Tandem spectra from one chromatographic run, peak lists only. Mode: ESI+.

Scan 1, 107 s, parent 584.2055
147.059 229
149.073 256
177.031 199
181.047 131
231.042 194
254.062 66
259.109 66
293.096 94
325.101 999
326.104 158
327.097 99
379.114 171
436.137 107
437.153 111
454.137 233
558.017 72
566.194 158
584.203 65

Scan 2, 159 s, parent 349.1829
110.070 36
130.085 33
132.082 29
136.075 135
159.091 38
349.182 999

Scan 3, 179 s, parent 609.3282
86.097 284
129.064 179
169.133 157
175.116 142
196.143 602
197.127 581
214.154 999
215.142 190
224.138 272
225.138 106
242.151 587
337.229 139
355.233 136
489.279 139
560.316 369
561.319 129
600.322 390
600.825 256

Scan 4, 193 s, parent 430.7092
86.098 129
148.005 76
157.078 215
159.090 65
165.018 999
166.021 123
183.027 178
187.000 51
203.080 592
204.084 66
285.074 460
286.077 48
299.165 47
301.068 60
307.058 82
312.078 66
316.162 69
329.108 76

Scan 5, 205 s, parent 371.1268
106.066 38
148.075 427
149.081 42
166.085 999
167.089 102
200.037 44
228.031 139

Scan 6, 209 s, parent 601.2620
110.070 58
126.022 55
136.077 126
180.103 104
201.127 69
207.115 60
211.145 67
458.237 61
476.246 118
477.253 65
583.250 91
601.259 999

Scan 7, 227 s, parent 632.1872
518.230 40
520.229 39
534.218 999
535.222 271
536.233 522
537.236 108
538.222 34
552.230 199
554.244 74

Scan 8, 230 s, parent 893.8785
319.242 31
337.253 167
338.257 43
462.267 999
463.270 291
464.267 81
480.278 381
481.281 113
482.280 34
498.288 270
499.292 90
516.297 39

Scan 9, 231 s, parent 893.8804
337.253 153
338.256 47
462.267 999
463.271 275
464.269 85
480.278 377
481.282 110
498.288 248
499.292 71
516.297 35

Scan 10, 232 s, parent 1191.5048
337.251 74
462.267 999
463.271 248
464.269 70
480.278 686
481.281 186
482.279 52
498.289 598
499.292 166
500.290 56
516.299 132
517.299 36
1013.579 122
1014.581 65
1031.589 110
1032.591 66
1111.547 81
1112.551 51

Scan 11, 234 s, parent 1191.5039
337.252 78
462.267 999
463.270 264
464.269 78
480.278 703
481.281 177
482.282 49
498.288 601
499.292 170
500.288 49
516.300 125
517.303 41
1013.583 92
1014.578 71
1031.587 102
1032.591 49
1111.546 73
1112.550 35

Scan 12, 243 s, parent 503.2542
107.049 53
138.090 253
150.090 40
154.086 49
214.122 60
260.127 158
272.127 999
273.132 200
275.106 76
275.174 59
366.169 182
381.145 35

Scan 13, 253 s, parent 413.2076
123.080 57
126.021 63
151.075 894
152.078 99
179.093 36
191.105 126
203.108 32
288.123 999
289.126 170
289.182 31

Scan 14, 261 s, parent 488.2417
147.117 65
161.135 65
171.119 84
209.134 71
211.145 69
243.139 184
244.140 69
307.242 147
308.244 73
333.172 85
335.233 123
351.180 153
352.188 66
353.244 229
354.249 78
369.193 251
371.250 68
486.321 999

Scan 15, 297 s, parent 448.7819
107.084 40
133.102 56
145.099 37
147.117 49
159.117 119
161.128 40
337.249 43
355.261 216
373.273 58
411.224 37
428.270 35
429.231 309
430.231 81
437.272 47
445.224 40
446.277 87
446.782 75
447.242 999

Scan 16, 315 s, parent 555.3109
121.099 42
122.026 48
144.104 82
145.101 51
166.085 66
180.101 42
183.065 67
213.161 44
333.207 122
453.300 58
454.305 76
455.312 999
456.318 295
457.329 85
459.277 49
473.319 61
553.339 77
555.312 328

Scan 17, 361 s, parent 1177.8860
339.268 50
357.279 999
358.282 256
359.285 32
375.290 167
376.293 46
785.593 121
786.596 64

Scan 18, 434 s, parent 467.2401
131.003 52
149.096 125
155.010 75
294.317 999
295.316 267
303.185 149
304.187 60
312.327 109
339.219 93
355.216 47
392.296 48
448.315 46
465.295 55
467.241 99

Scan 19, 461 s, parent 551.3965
131.000 122
137.129 49
149.011 263
167.021 121
197.119 340
206.123 403
223.049 51
243.142 189
263.237 86
319.196 150
337.206 999
337.273 126
338.209 230
355.213 180
374.257 946
374.759 679
375.260 219
393.230 99

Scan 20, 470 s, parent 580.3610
98.983 52
155.008 120
173.020 67
321.315 101
395.353 999
396.356 302
408.349 144

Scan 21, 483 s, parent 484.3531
321.276 647
322.280 89
481.309 27
481.369 29
482.362 28
484.352 999

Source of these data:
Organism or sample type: Mus musculus
MS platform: impact
Sample: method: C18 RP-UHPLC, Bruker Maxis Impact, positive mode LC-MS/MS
